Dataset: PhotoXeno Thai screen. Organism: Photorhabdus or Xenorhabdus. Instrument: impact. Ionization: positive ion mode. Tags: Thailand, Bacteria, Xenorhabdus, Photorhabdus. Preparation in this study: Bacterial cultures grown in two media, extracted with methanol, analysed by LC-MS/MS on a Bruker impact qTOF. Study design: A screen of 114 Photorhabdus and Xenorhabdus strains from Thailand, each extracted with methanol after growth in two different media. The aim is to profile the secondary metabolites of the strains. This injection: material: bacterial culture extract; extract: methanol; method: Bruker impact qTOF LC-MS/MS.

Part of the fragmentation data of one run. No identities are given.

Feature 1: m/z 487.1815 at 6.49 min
(215.139,1000) (487.186,716) (459.192,452) (273.160,374) (374.207,343) (460.194,126) (470.160,123) (441.183,100) (216.142,94) (188.144,77) (245.165,69) (375.211,67) (274.162,66) (474.202,62)

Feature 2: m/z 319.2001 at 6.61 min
(134.026,1000) (184.170,747) (242.176,330) (123.116,154) (136.022,134) (185.172,130) (196.171,130) (179.087,124) (218.157,113) (149.096,107) (165.056,93) (162.974,90) (243.179,87) (115.053,84)

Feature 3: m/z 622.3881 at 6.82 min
(622.392,1000) (213.123,337) (120.080,320) (233.165,296) (492.317,219) (388.256,202) (275.171,126) (548.859,114) (261.159,106) (326.207,106) (492.816,103) (147.112,77) (214.126,71) (258.144,68)

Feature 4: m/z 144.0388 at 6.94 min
(116.049,1000) (117.051,197) (98.974,191) (127.050,180) (116.907,169) (126.968,164) (105.069,142) (100.997,120) (126.038,115) (113.040,104) (132.065,98) (101.922,93) (103.054,87) (103.923,82)

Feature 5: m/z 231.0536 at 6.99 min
(144.044,1000) (116.049,207) (145.047,102)

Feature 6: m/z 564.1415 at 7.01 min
(283.120,1000) (310.144,748) (120.080,690) (130.049,496) (336.123,478) (340.100,424) (284.124,301) (337.129,289) (309.135,287) (443.125,224) (213.159,193) (233.164,167) (409.139,162) (171.113,154)

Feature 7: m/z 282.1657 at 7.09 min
(220.089,1000) (192.093,752) (191.085,487) (203.085,265) (202.078,208) (221.092,176) (193.097,131) (205.101,126) (204.091,110) (219.081,101) (190.077,67) (105.032,66) (142.040,60) (235.112,56)

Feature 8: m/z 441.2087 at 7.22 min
(112.086,1000) (114.102,245) (397.224,218) (338.174,203) (296.129,97) (97.075,95) (398.229,81) (380.198,70) (369.228,57) (113.090,51) (310.180,46) (339.175,45) (283.119,42) (295.122,39)

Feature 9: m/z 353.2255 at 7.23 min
(353.229,1000) (129.101,259) (102.054,208) (95.085,158) (220.086,147) (114.090,144) (120.079,135) (171.081,135) (135.079,133) (105.031,130) (276.086,121) (210.053,115) (159.051,112) (195.097,109)

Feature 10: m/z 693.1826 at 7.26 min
(342.115,1000) (220.096,970) (311.151,823) (308.091,781) (179.048,454) (309.135,323) (296.129,299) (310.142,266) (343.119,258) (233.059,177) (312.155,173) (219.088,169) (283.120,159) (324.105,152)

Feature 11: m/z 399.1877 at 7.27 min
(116.070,1000) (114.054,604) (284.128,413) (286.145,328) (225.089,180) (209.058,126) (399.189,115) (283.123,94) (267.137,91) (285.132,86) (242.081,85) (148.042,85) (268.101,78) (224.073,72)

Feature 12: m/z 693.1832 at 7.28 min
(342.115,1000) (308.091,973) (311.150,899) (220.097,804) (179.048,555) (296.128,367) (309.135,307) (310.142,254) (312.156,239) (324.105,224) (343.119,191) (233.058,189) (339.056,147) (283.120,132)

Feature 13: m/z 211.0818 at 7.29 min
(169.076,1000) (193.076,578) (115.053,343) (167.060,227) (168.067,186) (140.048,152) (98.059,128) (194.080,120) (192.067,109) (170.079,98) (142.064,94) (138.127,83) (166.066,72) (114.090,72)

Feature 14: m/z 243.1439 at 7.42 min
(201.102,1000) (200.094,448) (123.055,390) (202.104,237) (95.059,215) (199.085,114) (120.079,85) (95.084,82) (154.073,82) (187.088,78) (130.063,77) (115.054,68) (98.060,52) (117.057,51)

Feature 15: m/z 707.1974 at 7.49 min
(324.159,1000) (356.131,299) (325.162,180) (326.207,130) (439.290,109) (211.144,84) (233.106,72) (306.150,68) (265.032,55) (183.149,53) (229.154,53) (340.062,47) (357.137,46) (220.096,45)

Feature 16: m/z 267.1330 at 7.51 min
(120.080,1000) (103.054,206) (179.084,123) (191.087,116) (224.083,102) (192.093,100) (115.053,98) (121.084,78) (225.090,78) (126.132,73) (186.151,64) (187.150,61) (128.074,60) (169.001,57)

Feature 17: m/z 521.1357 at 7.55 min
(283.120,1000) (134.027,792) (220.097,580) (310.144,480) (342.116,467) (388.122,439) (311.151,414) (296.128,364) (324.159,280) (284.126,226) (268.097,200) (309.136,159) (297.132,121) (370.111,102)

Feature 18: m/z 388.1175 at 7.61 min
(385.120,1000) (136.973,922) (147.026,407) (341.130,375) (386.125,290) (149.023,241) (368.097,183) (214.989,163) (154.984,153) (230.961,130) (250.089,120) (339.115,104) (138.969,103) (220.045,98)

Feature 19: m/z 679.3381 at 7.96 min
(269.129,1000) (338.187,702) (366.182,579) (314.171,412) (249.123,362) (310.191,321) (463.233,217) (241.133,195) (339.190,152) (270.130,150) (367.184,138) (464.238,99) (217.119,83) (315.175,78)

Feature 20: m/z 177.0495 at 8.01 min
(149.022,1000) (121.029,515) (150.026,160) (101.004,134) (98.982,78) (128.009,68) (117.054,65) (129.071,65) (116.002,60) (143.070,59) (102.996,57) (111.964,54) (122.082,54) (105.966,52)

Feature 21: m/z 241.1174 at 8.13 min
(212.083,1000) (165.070,485) (107.048,432) (211.075,398) (135.043,327) (166.075,260) (163.076,256) (167.084,256) (135.079,242) (103.053,201) (152.061,198) (213.090,198) (141.069,196) (197.059,193)

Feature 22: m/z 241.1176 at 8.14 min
(212.083,1000) (211.075,539) (107.048,413) (135.043,386) (165.070,372) (213.089,287) (163.075,206) (167.085,187) (195.080,180) (103.053,177) (135.079,163) (152.062,160) (183.079,150) (177.069,144)

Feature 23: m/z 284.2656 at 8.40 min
(220.088,1000) (192.093,815) (191.085,551) (203.085,337) (221.092,183) (202.077,182) (205.100,173) (193.097,135) (204.092,120) (219.080,97) (105.032,79) (115.054,72) (235.112,69) (190.076,62)

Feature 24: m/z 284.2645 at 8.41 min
(220.088,1000) (192.093,936) (191.085,536) (203.085,331) (221.092,233) (202.078,151) (193.096,147) (205.101,118) (105.033,115) (204.093,106) (190.077,94) (115.054,92) (214.216,68) (155.061,64)

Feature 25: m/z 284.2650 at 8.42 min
(220.088,1000) (192.093,921) (191.085,549) (203.084,266) (202.078,211) (221.092,204) (204.092,187) (205.101,166) (193.095,127) (214.217,121) (270.054,119) (115.053,113) (235.111,105) (219.081,102)

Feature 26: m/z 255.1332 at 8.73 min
(107.048,1000) (135.044,929) (213.090,899) (152.062,687) (165.070,600) (167.085,439) (177.070,316) (103.053,264) (195.081,260) (166.076,177) (176.062,166) (123.044,119) (141.070,103) (117.069,97)

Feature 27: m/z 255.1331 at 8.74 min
(107.048,1000) (135.044,971) (213.091,957) (152.062,590) (165.070,486) (167.085,468) (177.070,285) (103.053,237) (195.080,236) (166.077,209) (123.043,134) (214.094,133) (176.062,121) (121.028,114)

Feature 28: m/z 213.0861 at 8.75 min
(107.048,1000) (165.070,639) (152.061,569) (135.044,372) (167.086,277) (177.068,232) (103.053,218) (176.062,182) (166.077,176) (115.054,175) (98.060,146) (194.071,119) (128.062,118) (141.069,100)

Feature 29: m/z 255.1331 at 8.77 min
(213.091,1000) (135.043,850) (107.048,766) (152.061,382) (167.085,354) (165.070,346) (195.080,235) (177.070,218) (103.053,173) (214.094,145) (166.077,140) (123.043,98) (176.062,85) (121.028,76)

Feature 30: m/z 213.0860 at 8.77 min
(107.048,1000) (165.070,550) (152.062,529) (135.044,357) (103.053,281) (167.086,213) (166.076,208) (176.062,171) (177.069,160) (115.054,149) (128.062,142) (141.070,118) (121.028,95) (108.053,88)

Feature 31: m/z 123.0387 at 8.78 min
(109.945,1000)

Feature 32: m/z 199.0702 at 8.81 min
(98.059,1000) (152.062,957) (153.068,931) (165.070,786) (154.072,591) (128.060,402) (181.065,341) (124.111,319) (151.054,319) (177.070,315) (99.062,304) (166.076,290) (197.061,243) (169.132,221)

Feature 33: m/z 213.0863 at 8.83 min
(107.048,1000) (165.070,709) (135.044,562) (152.062,558) (103.053,274) (176.063,217) (167.085,212) (177.069,209) (166.077,113) (195.080,103) (128.062,101) (98.059,94) (141.070,93) (194.074,91)

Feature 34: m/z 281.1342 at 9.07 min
(220.088,1000) (192.094,896) (191.086,471) (203.085,284) (202.077,224) (221.092,201) (205.101,154) (193.098,150) (204.092,119) (115.052,78) (219.080,70) (107.084,69) (142.040,64) (105.033,63)

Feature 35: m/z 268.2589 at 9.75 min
(95.084,1000) (139.039,675) (167.073,600) (192.096,575) (213.955,575) (216.975,575) (109.101,563) (178.922,550) (181.099,550) (207.078,550) (182.909,525) (105.069,513) (136.934,487) (125.060,475)

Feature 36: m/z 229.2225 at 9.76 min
(172.207,1000) (125.070,321) (202.078,218) (181.099,182) (203.085,152) (173.210,139) (153.103,77) (156.078,73) (113.962,70) (99.973,66) (172.951,66) (119.085,64) (129.970,61) (112.976,59)

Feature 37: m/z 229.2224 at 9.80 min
(172.206,1000) (126.966,72) (173.210,71) (202.079,69) (115.053,59) (181.096,43) (203.086,39) (125.070,29) (97.098,28) (118.965,27) (153.103,25) (204.092,25) (186.083,24) (100.944,23)

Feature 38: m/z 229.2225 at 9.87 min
(172.207,1000) (181.098,491) (173.210,423) (183.093,233) (110.045,221) (161.061,184) (166.097,172) (103.053,166) (125.070,147) (182.911,147) (134.959,141) (205.103,141) (99.119,135) (142.037,135)

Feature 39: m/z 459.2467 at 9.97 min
(419.216,1000) (299.258,293) (420.220,208) (195.003,144) (120.965,136) (401.206,108) (300.261,76) (145.997,50) (339.251,44) (435.183,31) (176.991,25) (164.008,22)

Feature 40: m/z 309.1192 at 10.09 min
(281.129,1000) (266.105,694) (309.124,310) (251.081,205) (282.133,133) (265.096,88) (267.107,88) (136.975,67) (175.033,61) (293.092,55) (252.083,39) (152.945,31) (279.117,31) (305.168,29)

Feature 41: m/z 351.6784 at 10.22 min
(321.680,1000) (312.675,526) (330.690,395) (205.092,330) (331.190,230) (290.163,137) (284.135,135) (313.177,135) (242.130,133) (282.143,131) (322.178,123) (322.680,120) (256.136,118) (213.080,108)

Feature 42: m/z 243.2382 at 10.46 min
(186.220,1000) (120.080,916) (154.072,588) (124.075,481) (105.069,412) (109.100,382) (157.008,351) (103.051,336) (116.964,313) (191.087,275) (123.011,260) (204.098,260) (183.010,252) (218.140,244)

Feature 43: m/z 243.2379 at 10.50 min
(120.079,1000) (154.073,404) (95.085,359) (103.054,313) (136.929,293) (186.222,268) (220.083,237) (130.946,227) (126.041,212) (148.962,202) (121.074,162) (134.916,157) (153.940,146) (104.987,141)

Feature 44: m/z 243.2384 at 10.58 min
(120.081,1000) (154.073,820) (98.058,576) (186.222,446) (162.975,367) (187.225,367) (103.052,338) (166.980,309) (172.108,295) (145.140,259) (192.094,259) (170.057,252) (147.027,230) (143.031,216)

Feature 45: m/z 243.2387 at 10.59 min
(186.221,1000) (120.081,454) (98.059,428) (154.074,208) (121.084,174) (103.054,118) (136.931,115) (165.073,87) (116.022,82) (187.224,82) (192.091,77) (200.142,72) (122.061,69) (127.054,69)

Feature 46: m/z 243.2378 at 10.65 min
(120.080,1000) (186.224,697) (98.060,590) (172.113,590) (103.051,435) (99.069,295) (149.044,287) (154.075,287) (147.983,262) (116.062,254) (118.064,254) (118.918,246) (227.063,238) (130.026,230)

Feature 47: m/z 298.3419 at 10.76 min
(298.346,1000) (295.226,190) (296.230,37) (95.084,37) (225.148,26) (192.094,14) (238.253,12) (109.100,11) (97.101,10) (296.330,9) (160.042,9) (203.086,9) (220.092,9) (196.077,8)

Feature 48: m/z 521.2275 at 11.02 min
(430.177,1000) (388.130,276) (431.181,242) (239.107,156) (415.154,138) (519.269,116) (211.112,97) (195.003,96) (521.232,88) (105.033,87) (267.101,82) (389.134,76) (346.084,70) (373.107,70)

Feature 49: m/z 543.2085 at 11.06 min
(543.212,1000) (198.974,495) (449.203,410) (541.251,187) (450.207,78) (199.978,74) (216.985,71) (541.288,71) (494.678,64) (392.247,63) (515.220,57) (214.057,54) (430.179,50) (249.155,47)

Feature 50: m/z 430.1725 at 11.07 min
(352.137,1000) (350.728,658) (375.158,579) (298.279,566) (152.951,539) (353.141,526) (213.172,500) (95.084,487) (149.031,487) (144.081,447) (354.145,434) (185.128,421) (388.154,395) (369.145,382)

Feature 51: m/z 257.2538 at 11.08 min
(200.237,1000) (167.073,356) (101.949,148) (201.241,126) (97.065,102) (97.100,85) (96.078,81) (168.075,69) (140.952,67) (198.223,65) (168.108,63) (177.070,63) (125.096,61) (164.966,61)

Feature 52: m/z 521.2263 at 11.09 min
(430.177,1000) (431.180,311) (388.129,273) (195.003,175) (519.268,154) (415.154,116) (239.106,108) (267.102,105) (105.032,90) (521.234,81) (211.110,76) (325.274,74) (346.084,67) (479.185,67)

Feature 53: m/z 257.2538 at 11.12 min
(200.237,1000) (167.074,174) (201.239,125) (202.243,96) (101.948,95) (107.048,57) (155.079,49) (192.093,40) (136.076,39) (239.982,38) (149.925,36) (97.101,35) (195.998,34) (181.075,33)

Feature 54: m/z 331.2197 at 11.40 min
(331.220,1000) (105.070,401) (186.220,276) (323.015,224) (129.101,203) (97.987,193) (102.093,193) (147.116,193) (240.109,188) (130.084,172) (156.035,172) (175.031,167) (259.137,156) (123.100,151)

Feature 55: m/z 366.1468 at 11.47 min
(366.152,1000) (323.098,248) (308.072,185) (336.106,60) (324.103,48) (309.077,39) (255.084,34) (310.087,31) (239.053,24) (351.129,19) (121.011,18) (211.059,18) (267.047,17) (350.122,17)

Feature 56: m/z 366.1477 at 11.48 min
(366.152,1000) (323.097,200) (308.075,151) (324.101,55) (336.106,55) (337.112,39) (255.085,36) (239.053,35) (309.078,35) (227.088,30) (213.037,19) (310.087,19) (280.078,18) (350.117,17)

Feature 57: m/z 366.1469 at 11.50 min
(366.152,1000) (323.097,195) (308.075,105) (337.112,67) (336.107,56) (324.100,50) (322.089,23) (227.091,22) (267.050,21) (310.090,21) (338.116,21) (255.082,19) (350.115,17) (268.043,17)

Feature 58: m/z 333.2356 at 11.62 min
(333.240,1000) (242.128,251) (154.946,161) (185.164,154) (171.148,149) (114.091,139) (175.035,117) (331.228,117) (147.113,107) (101.951,104) (128.964,99) (127.004,94) (129.100,84) (140.893,77)

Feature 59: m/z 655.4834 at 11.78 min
(333.240,1000) (345.240,583) (334.244,212) (346.244,99) (363.252,24) (351.249,23)

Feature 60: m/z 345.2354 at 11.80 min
(345.240,1000) (341.268,173) (342.271,158) (239.104,95) (165.952,74) (290.174,68) (213.092,66) (141.036,64) (342.378,64) (133.063,62) (320.163,62) (129.104,60) (193.142,58) (104.082,56)
